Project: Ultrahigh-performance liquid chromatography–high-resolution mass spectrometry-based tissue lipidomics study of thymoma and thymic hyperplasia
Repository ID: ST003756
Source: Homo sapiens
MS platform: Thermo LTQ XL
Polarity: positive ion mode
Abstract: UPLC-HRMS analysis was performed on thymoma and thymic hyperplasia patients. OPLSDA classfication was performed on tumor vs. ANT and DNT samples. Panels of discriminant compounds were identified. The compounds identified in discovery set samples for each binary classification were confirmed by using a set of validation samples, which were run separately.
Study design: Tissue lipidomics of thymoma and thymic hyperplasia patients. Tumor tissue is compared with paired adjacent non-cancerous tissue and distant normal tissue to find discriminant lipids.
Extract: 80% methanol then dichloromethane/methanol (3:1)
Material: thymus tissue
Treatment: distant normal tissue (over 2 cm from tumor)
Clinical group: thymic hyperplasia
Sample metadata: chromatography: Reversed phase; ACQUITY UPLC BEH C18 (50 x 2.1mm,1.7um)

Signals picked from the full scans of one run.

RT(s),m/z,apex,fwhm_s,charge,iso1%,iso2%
58,268.300,4.7e4,7,1,10,-
59,326.379,1.6e5,6,1,16,-
59,402.394,1.0e5,6,1,15,-
59,438.378,5.4e4,6,1,12,-
60,358.369,1.2e6,7,1,22,1
61,280.264,9.4e5,8,1,18,-
61,559.520,3.8e5,6,1,28,3
61,297.291,1.3e5,7,1,11,-
62,121.122,1.7e5,14,-,-,-
62,430.389,1.2e5,6,1,11,-
62,676.566,7.8e4,6,1,34,7
63,102.127,5.1e5,4,1,5,-
63,354.337,1.7e5,7,1,14,-
64,284.332,1.5e5,9,1,15,-
66,102.127,4.5e5,4,-,-,-
67,270.316,1.6e6,10,1,20,1
68,102.127,4.8e5,13,-,-,-
68,537.536,2.9e5,6,1,20,2
68,256.264,2.0e5,8,1,11,-
68,561.536,5.4e4,6,1,36,-
70,652.567,1.5e5,6,1,25,5
70,327.337,5.3e4,8,1,11,-
70,366.232,5.1e4,12,-,-,-
71,563.552,3.1e6,8,1,40,6
71,228.196,2.7e5,11,1,8,-
71,298.347,1.9e5,7,1,17,-
71,304.262,1.4e5,8,1,11,-
71,260.238,1.1e5,8,1,9,-
71,619.614,8.3e4,10,1,37,6
72,282.280,3.0e6,10,1,20,1
72,299.306,4.2e5,9,1,15,-
72,406.330,4.2e5,12,1,14,-
72,189.103,1.2e5,11,1,6,-
73,678.583,3.3e5,7,1,37,6
73,244.191,1.9e5,10,1,8,-
73,408.309,9.6e4,8,1,13,4
74,284.295,9.0e4,9,1,12,-
75,565.404,7.4e4,7,1,36,5
77,546.437,5.6e4,6,1,23,4
78,102.127,4.3e5,4,-,-,-
80,558.437,1.0e6,8,1,41,3
81,408.384,8.5e4,8,1,15,-
84,102.127,5.6e5,11,-,-,-
85,298.311,1.7e5,7,1,16,-
89,186.044,1.0e5,24,-,-,-
89,171.149,7.4e4,93,-,-,-
90,121.122,1.1e5,10,-,-,-
91,170.066,4.9e4,73,-,-,-
92,102.127,5.4e5,10,-,-,-
93,660.573,4.2e5,9,1,44,5
93,167.013,1.2e5,25,-,-,-
96,284.295,1.6e5,7,1,15,-
97,593.598,1.7e5,6,1,26,4
98,310.311,2.8e5,13,1,19,1
98,619.614,1.7e5,6,1,31,3
98,121.122,1.0e5,12,-,-,-
99,654.583,6.0e5,8,1,44,5
100,680.599,9.5e5,9,1,50,7
101,186.044,1.1e5,9,-,-,-
101,436.342,6.3e4,20,1,18,-
102,102.127,5.0e5,7,-,-,-
103,456.441,1.1e5,7,1,16,-
104,336.326,5.1e4,7,1,11,6
107,118.086,8.3e4,20,-,-,-
108,102.127,5.0e5,4,-,-,-
108,167.013,1.4e5,21,-,-,-
108,177.034,1.3e5,75,-,-,-
108,312.326,7.7e4,8,1,16,-
110,102.127,5.2e5,4,-,-,-
114,102.127,5.5e5,4,-,-,-
116,102.127,5.7e5,4,-,-,-
116,186.044,1.2e5,29,-,-,-
118,102.127,5.3e5,7,-,-,-
119,610.556,8.3e4,8,1,26,5
120,102.127,5.7e5,9,-,-,-
121,538.144,5.2e4,8,1,21,12
122,636.573,4.1e5,10,1,43,5
122,125.986,5.1e4,59,-,-,-
124,118.086,9.5e4,14,-,-,-
126,177.034,1.4e5,33,-,-,-
126,174.160,8.8e4,91,-,-,-
126,121.122,8.1e4,13,-,-,-
129,102.127,5.7e5,9,-,-,-
129,167.013,1.5e5,21,-,-,-
132,102.127,5.6e5,4,-,-,-
133,662.589,5.1e5,10,1,48,6
135,102.127,5.4e5,4,-,-,-
137,326.342,1.0e5,9,1,18,-
138,102.127,5.5e5,8,-,-,-
143,121.122,8.1e4,13,-,-,-
143,125.986,5.5e4,69,-,-,-
145,102.127,5.6e5,4,-,-,-
146,186.044,1.1e5,44,-,-,-
146,174.160,9.7e4,20,-,-,-
146,118.086,9.1e4,30,-,-,-
147,102.127,5.8e5,4,-,-,-
149,167.013,1.5e5,12,-,-,-
149,250.956,6.6e4,304,1,3,-
154,102.127,5.6e5,19,-,-,-
157,675.678,1.2e6,8,1,48,10
157,338.342,8.6e5,9,1,23,1
158,355.369,7.9e4,8,1,15,-
159,121.122,8.5e4,4,-,-,-
159,484.472,7.3e4,10,1,19,3
161,383.400,4.9e4,25,1,14,-
163,102.127,5.4e5,13,-,-,-
163,167.013,1.4e5,11,-,-,-
163,174.160,9.4e4,13,-,-,-
164,177.034,1.3e5,24,-,-,-
172,102.127,5.4e5,4,-,-,-
174,121.122,8.7e4,25,-,-,-
175,102.127,5.7e5,8,-,-,-
179,186.044,1.1e5,64,-,-,-
181,102.127,5.6e5,5,-,-,-
186,118.086,9.0e4,11,-,-,-
191,171.149,7.0e4,63,-,-,-
194,102.127,5.7e5,26,-,-,-
195,118.086,9.1e4,7,-,-,-
196,132.102,7.9e4,19,-,-,-
197,121.122,8.3e4,13,-,-,-
199,118.086,9.0e4,10,-,-,-
200,102.127,5.9e5,5,-,-,-
200,177.034,1.4e5,66,-,-,-
202,638.588,7.2e5,11,1,45,6
205,664.604,9.3e5,11,1,49,8
209,102.127,5.8e5,8,-,-,-
209,121.122,9.7e4,4,-,-,-
211,118.086,9.1e4,9,-,-,-
211,125.986,4.9e4,63,-,-,-
216,132.102,7.3e4,7,-,-,-
218,102.127,5.8e5,10,-,-,-
219,698.499,5.3e4,9,1,34,7
221,118.086,9.2e4,12,-,-,-
223,102.127,6.0e5,5,-,-,-
223,132.102,7.6e4,13,-,-,-
226,102.127,5.9e5,13,-,-,-
227,121.122,9.4e4,9,-,-,-
232,556.530,5.8e4,8,1,24,4
234,132.102,7.3e4,10,-,-,-
237,102.127,5.9e5,4,-,-,-
239,121.122,1.1e5,10,-,-,-
244,167.013,9.2e4,59,-,-,-
245,438.504,2.1e5,10,1,25,2
248,512.504,1.8e6,9,1,35,5
248,102.127,6.4e5,13,-,-,-
248,177.034,1.2e5,16,-,-,-
249,382.405,1.0e5,7,1,13,-
251,121.122,1.3e5,8,-,-,-
255,462.147,1.4e5,11,1,18,9
255,121.122,1.3e5,11,-,-,-
255,538.519,8.9e4,8,1,18,4
256,102.127,6.2e5,6,-,-,-
259,102.127,6.3e5,4,-,-,-
262,102.127,6.6e5,14,-,-,-
262,132.102,7.9e4,7,-,-,-
265,118.086,9.3e4,6,-,-,-
266,177.034,1.2e5,20,-,-,-
268,121.122,1.4e5,12,-,-,-
270,132.102,7.4e4,20,-,-,-
274,102.127,6.5e5,9,-,-,-
277,121.122,1.4e5,14,-,-,-
279,102.127,6.1e5,4,-,-,-
281,102.127,6.3e5,5,-,-,-
283,121.122,1.4e5,18,-,-,-
285,118.086,9.4e4,15,-,-,-
286,396.420,9.9e4,9,1,13,-
293,436.342,5.8e4,195,-,-,-
294,102.127,6.4e5,4,-,-,-
294,174.160,1.0e5,34,-,-,-
297,102.127,6.8e5,16,-,-,-
298,132.102,7.6e4,5,-,-,-
298,111.091,5.2e4,90,1,4,-
298,113.107,4.7e4,228,-,-,-
299,102.127,6.3e5,4,-,-,-
302,369.352,9.5e4,5,1,19,-
303,102.127,6.5e5,6,-,-,-
304,121.122,1.5e5,5,-,-,-
305,102.127,6.4e5,5,1,7,-
306,338.342,3.3e5,12,1,18,1
306,177.034,1.3e5,34,-,-,-
306,189.102,7.2e4,13,1,5,-
307,102.127,7.1e5,4,1,6,-
307,406.330,3.1e5,11,1,14,1
307,121.122,1.7e5,8,-,-,-
307,675.677,8.6e4,10,1,33,6
307,386.354,4.7e4,16,1,7,-
308,167.013,8.9e4,111,-,-,-
309,118.086,9.9e4,28,-,-,-
311,102.127,7.2e5,6,-,-,-
311,416.365,7.1e4,8,1,21,-
312,806.572,4.2e5,10,1,37,6
313,121.122,1.5e5,5,-,-,-
314,174.160,1.0e5,146,-,-,-
316,102.127,6.5e5,4,-,-,-
318,132.102,8.2e4,36,-,-,-
319,780.555,1.4e5,11,1,28,5
321,102.127,6.8e5,7,-,-,-
323,466.535,8.6e5,10,1,34,3
325,369.352,1.2e5,26,-,-,-
325,118.086,1.0e5,18,-,-,-
326,121.122,1.6e5,12,-,-,-
327,102.127,6.2e5,4,-,-,-
328,782.572,4.0e5,13,1,37,6
331,756.556,3.7e5,11,1,36,4
333,540.535,1.1e6,10,1,37,4
334,118.086,9.6e4,17,-,-,-
334,410.436,7.5e4,8,1,14,-
335,102.127,6.6e5,7,-,-,-
338,132.102,7.6e4,21,-,-,-
339,536.166,4.0e5,10,1,40,20
339,121.122,1.7e5,24,-,-,-
340,102.127,6.4e5,5,-,-,-
346,430.381,4.2e5,10,1,25,1
346,429.375,1.4e5,8,-,-,-
347,445.368,1.2e5,8,1,14,2
353,806.571,1.2e5,9,1,31,14
355,121.122,1.7e5,7,-,-,-
355,171.149,7.8e4,158,-,-,-
358,102.127,6.7e5,21,-,-,-
359,177.034,1.2e5,20,-,-,-
360,171.149,7.3e4,29,1,7,-
363,102.127,6.4e5,6,-,-,-
366,102.127,6.4e5,7,-,-,-
369,703.577,1.6e6,13,1,45,7
370,118.086,9.4e4,14,-,-,-
371,102.127,6.3e5,7,-,-,-
371,706.540,2.4e5,12,1,25,5
374,536.504,8.4e4,8,1,21,3
375,102.127,6.0e5,4,-,-,-
379,121.122,1.6e5,7,-,-,-
380,732.556,7.5e5,14,1,44,5
380,424.452,7.6e4,8,1,15,-
381,782.572,1.8e6,13,1,49,10
384,102.127,6.2e5,5,-,-,-
386,808.588,6.6e5,14,1,46,7
388,121.122,1.6e5,10,-,-,-
388,177.034,1.1e5,23,-,-,-
391,102.127,6.5e5,13,-,-,-
392,118.086,1.0e5,23,-,-,-
399,102.127,5.3e5,5,-,-,-
399,121.122,1.9e5,17,-,-,-
401,758.572,6.6e6,13,1,47,12
402,102.091,4.9e4,98,1,3,-
407,784.587,1.4e6,14,1,46,8
407,740.524,1.3e5,9,1,31,6
411,705.591,1.1e5,10,1,29,6
412,102.127,5.8e5,4,-,-,-
412,766.538,6.5e4,11,1,38,9
414,102.127,6.0e5,4,-,-,-
417,102.127,5.9e5,5,-,-,-
419,102.127,6.1e5,11,-,-,-
419,177.034,1.2e5,40,-,-,-
422,748.528,4.8e4,11,1,35,9
424,494.566,7.6e5,11,1,35,3
426,766.576,2.4e5,10,1,31,5
426,132.102,8.1e4,96,-,-,-
427,716.524,2.5e5,10,1,31,4
428,102.127,6.1e5,9,-,-,-
433,121.122,1.6e5,4,-,-,-
433,742.539,1.2e5,9,1,29,6
434,102.127,6.2e5,8,-,-,-
435,810.601,9.2e4,14,-,-,-
437,177.034,1.1e5,5,-,-,-
438,102.127,6.5e5,9,-,-,-
439,610.185,8.8e5,11,1,55,39
445,121.122,1.6e5,3,-,-,-
446,118.086,9.4e4,34,-,-,-
447,102.127,6.5e5,4,-,-,-
449,102.127,6.6e5,9,-,-,-
449,121.122,1.7e5,14,-,-,-
450,742.577,5.6e5,15,1,40,4
450,177.034,1.1e5,12,-,-,-
451,794.606,8.3e4,11,1,43,10
455,118.086,8.9e4,9,-,-,-
456,768.591,1.7e5,19,1,30,7
458,724.530,7.2e5,12,1,42,5
458,102.127,6.1e5,6,-,-,-
462,102.127,5.9e5,4,-,-,-
463,750.546,4.2e5,14,1,38,5
463,177.034,1.1e5,16,-,-,-
464,102.127,6.1e5,5,-,-,-
464,834.600,5.4e4,12,1,36,-
468,708.514,1.2e6,12,1,48,8
468,680.482,6.1e5,11,1,41,5
468,663.453,5.4e4,11,1,32,10
469,121.122,1.8e5,4,-,-,-
469,174.160,9.6e4,21,-,-,-
471,744.591,1.2e5,13,1,38,8
472,174.160,9.5e4,90,-,-,-
474,102.127,6.4e5,5,-,-,-
475,118.086,8.9e4,4,-,-,-
477,102.127,6.4e5,7,-,-,-
477,770.606,5.4e4,14,1,33,-
479,177.034,1.2e5,84,-,-,-
479,118.086,8.9e4,63,1,3,-
482,102.127,6.0e5,4,-,-,-
483,538.520,9.3e5,12,1,36,3
483,583.578,1.2e5,10,1,22,5
484,102.127,5.4e5,15,-,-,-
485,700.530,8.7e5,13,1,39,5
486,121.122,1.8e5,12,-,-,-
488,132.102,7.9e4,208,-,-,-
489,734.572,3.6e6,15,1,45,10
489,731.609,3.3e5,13,1,30,5
492,726.546,3.6e5,13,1,30,5
493,121.122,2.0e5,9,-,-,-
496,102.127,4.5e5,4,-,-,-
497,760.588,8.1e6,16,1,47,12
499,102.091,5.1e4,185,-,-,-
501,810.603,2.1e6,16,1,50,10
501,836.616,1.1e5,14,1,41,10
509,608.524,5.5e4,12,1,28,6
510,102.127,5.8e5,5,-,-,-
514,102.127,5.6e5,9,-,-,-
515,102.127,5.7e5,13,-,-,-
515,634.541,1.0e5,22,1,31,5
516,121.122,1.8e5,8,-,-,-
521,102.127,5.9e5,14,-,-,-
524,237.092,1.4e5,76,-,-,-
524,812.615,7.0e4,16,1,40,10
528,786.603,4.9e6,19,1,49,12
531,102.127,5.1e5,6,-,-,-
532,718.540,3.1e5,12,1,30,4
535,102.127,5.5e5,6,-,-,-
535,121.122,2.0e5,9,-,-,-
536,768.556,9.0e5,12,1,45,7
538,102.127,5.9e5,4,-,-,-
540,102.127,5.6e5,8,-,-,-
541,744.555,1.7e5,11,-,-,-
542,102.127,5.8e5,5,-,-,-
544,102.127,5.9e5,6,-,-,-
544,118.086,8.9e4,14,-,-,-
548,102.127,6.1e5,6,-,-,-
548,121.122,1.7e5,7,-,-,-
550,102.127,6.1e5,5,-,-,-
551,186.044,9.2e4,348,-,-,-
553,718.575,1.1e5,15,-,-,-
554,102.127,6.3e5,8,-,-,-
559,684.205,4.4e5,12,1,56,35
561,522.597,3.0e5,14,1,30,3
561,752.559,7.3e4,14,1,40,-
562,744.557,5.7e5,15,1,40,5
562,744.591,4.3e5,17,1,37,5
562,121.122,2.0e5,16,-,-,-
563,138.055,5.7e4,719,-,-,-
564,102.127,5.9e5,4,-,-,-
564,812.618,5.0e5,16,1,41,6
568,102.127,6.1e5,8,-,-,-
573,121.122,1.8e5,4,-,-,-
575,102.127,6.4e5,4,-,-,-
578,102.127,6.4e5,5,-,-,-
579,720.591,9.6e4,18,1,30,6
580,167.013,8.5e4,177,-,-,-
581,102.127,6.4e5,9,-,-,-
582,118.086,9.3e4,33,-,-,-
584,121.122,1.8e5,20,-,-,-
585,177.034,1.1e5,38,-,-,-
587,174.160,9.4e4,31,-,-,-
588,102.127,6.3e5,6,-,-,-
589,746.607,1.9e5,20,1,29,5
589,177.034,1.1e5,21,-,-,-
590,102.127,6.5e5,4,-,-,-
590,171.149,7.2e4,218,-,-,-
591,118.086,9.4e4,55,-,-,-
593,770.606,1.1e5,18,1,35,-
596,102.127,6.4e5,10,-,-,-
601,121.122,1.8e5,22,-,-,-
603,770.570,5.2e4,13,1,39,10
605,702.564,6.3e4,10,1,40,7
606,752.562,1.0e6,15,1,45,6
606,121.122,1.7e5,6,-,-,-
606,730.599,9.3e4,11,1,36,7
606,167.013,8.4e4,32,-,-,-
607,702.546,5.0e5,14,1,35,4
607,778.575,9.9e4,12,1,33,8
608,102.127,5.9e5,10,-,-,-
609,102.127,5.7e5,5,-,-,-
612,102.127,6.2e5,8,-,-,-
617,102.127,6.3e5,4,-,-,-
620,102.127,6.2e5,5,-,-,-
621,638.572,8.7e4,12,1,27,5
622,102.127,6.4e5,5,-,-,-
622,610.541,2.6e5,14,1,28,3
623,102.127,6.1e5,4,-,-,-
623,174.160,9.8e4,37,-,-,-
624,102.127,6.2e5,4,-,-,-
624,177.034,1.1e5,18,-,-,-
626,102.127,6.2e5,3,-,-,-
630,102.127,6.4e5,4,-,-,-
631,636.557,2.4e5,14,1,29,-
631,664.587,8.1e4,11,1,26,5
632,102.127,6.1e5,4,-,-,-
635,121.122,2.0e5,8,-,-,-
639,728.561,9.9e5,18,1,45,6
641,566.551,1.0e5,10,1,22,-
642,121.122,1.8e5,8,-,-,-
644,762.603,5.2e5,19,1,40,5
645,102.127,6.1e5,14,-,-,-
648,759.639,1.7e5,15,1,28,5
653,811.669,9.4e4,17,1,37,-
